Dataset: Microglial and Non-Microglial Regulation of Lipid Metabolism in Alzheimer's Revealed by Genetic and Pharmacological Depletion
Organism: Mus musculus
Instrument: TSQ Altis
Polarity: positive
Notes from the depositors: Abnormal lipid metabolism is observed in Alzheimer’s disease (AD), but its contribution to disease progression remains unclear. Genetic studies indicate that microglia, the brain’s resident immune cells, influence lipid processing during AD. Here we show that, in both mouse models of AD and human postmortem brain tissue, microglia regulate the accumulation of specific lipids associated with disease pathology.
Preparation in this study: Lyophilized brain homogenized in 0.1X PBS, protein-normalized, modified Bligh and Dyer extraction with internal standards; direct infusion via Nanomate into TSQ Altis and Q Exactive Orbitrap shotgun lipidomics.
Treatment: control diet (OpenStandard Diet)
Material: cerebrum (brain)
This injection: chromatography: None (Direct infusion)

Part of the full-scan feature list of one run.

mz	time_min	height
214.1	0.06	3.9e6
321.1	0.06	2.6e6
198.9	0.06	1.7e6
196.9	0.06	1.6e6
302.1	0.06	1.5e6
287.1	0.06	1.1e6
409.2	0.06	7.9e5
432.3	0.06	7.5e5
258.8	0.06	7.0e5
437.1	0.06	6.8e5
275.1	0.06	5.9e5
303.1	0.06	5.9e5
391.2	0.06	5.7e5
200.2	0.06	5.3e5
291.1	0.06	4.9e5
304.1	0.06	4.7e5
433.1	0.06	3.8e5
313.1	0.06	3.7e5
290.1	0.06	3.4e5
445.2	0.06	3.4e5
430.9	0.06	3.3e5
389.1	0.06	3.1e5
375.1	0.06	3.1e5
430.3	0.06	3.1e5
449.2	0.06	2.8e5
509.1	0.06	2.8e5
446.2	0.06	2.0e5
374.3	0.06	1.9e5
419.1	0.06	1.6e5
447.1	0.06	1.6e5
420.2	0.06	1.5e5
298.1	0.06	1.3e5
444.2	0.06	1.2e5
582.8	0.06	1.1e5
296.1	0.06	9.8e4
584.2	0.06	9.6e4
182.1	0.08	1.0e7
158.0	0.08	2.3e6
335.0	0.08	1.4e6
371.1	0.08	1.4e6
319.1	0.08	1.3e6
169.0	0.08	9.9e5
323.1	0.08	9.7e5
351.1	0.08	7.9e5
367.1	0.08	6.8e5
186.1	0.08	5.5e5
429.1	0.08	4.3e5
361.1	0.08	4.3e5
565.3	0.08	4.1e5
369.2	0.08	4.1e5
343.1	0.08	3.9e5
465.2	0.08	3.9e5
325.1	0.08	3.8e5
564.3	0.08	3.3e5
165.0	0.08	2.7e5
341.1	0.08	2.5e5
188.0	0.08	2.5e5
242.2	0.08	2.4e5
466.1	0.08	2.0e5
527.3	0.08	1.9e5
364.2	0.08	1.9e5
473.3	0.08	1.9e5
522.2	0.08	1.8e5
370.3	0.08	1.8e5
280.1	0.08	1.8e5
528.2	0.08	1.7e5
548.3	0.08	1.6e5
166.0	0.08	1.6e5
310.1	0.08	1.6e5
326.1	0.08	1.4e5
330.1	0.08	1.4e5
561.3	0.08	1.4e5
568.3	0.08	1.3e5
529.2	0.08	1.2e5
228.1	0.08	1.2e5
192.0	0.08	1.2e5
495.2	0.08	1.2e5
150.1	0.08	1.2e5
519.2	0.08	1.1e5
196.1	0.08	1.1e5
596.8	0.08	9.7e4
534.2	0.08	9.5e4
252.0	0.08	8.3e4
202.1	0.08	8.2e4
542.2	0.08	8.2e4
592.4	0.08	8.1e4
248.0	0.08	7.5e4
587.5	0.08	7.4e4
537.1	0.08	7.2e4
334.1	0.08	6.9e4
156.0	0.08	6.7e4
206.0	0.08	6.6e4
346.1	0.08	6.4e4
300.1	0.08	6.2e4
190.0	0.08	4.4e4
599.7	0.08	3.7e4
161.9	0.08	3.4e4
204.0	0.08	3.1e4
154.0	0.08	2.9e4
163.0	0.09	1.5e6
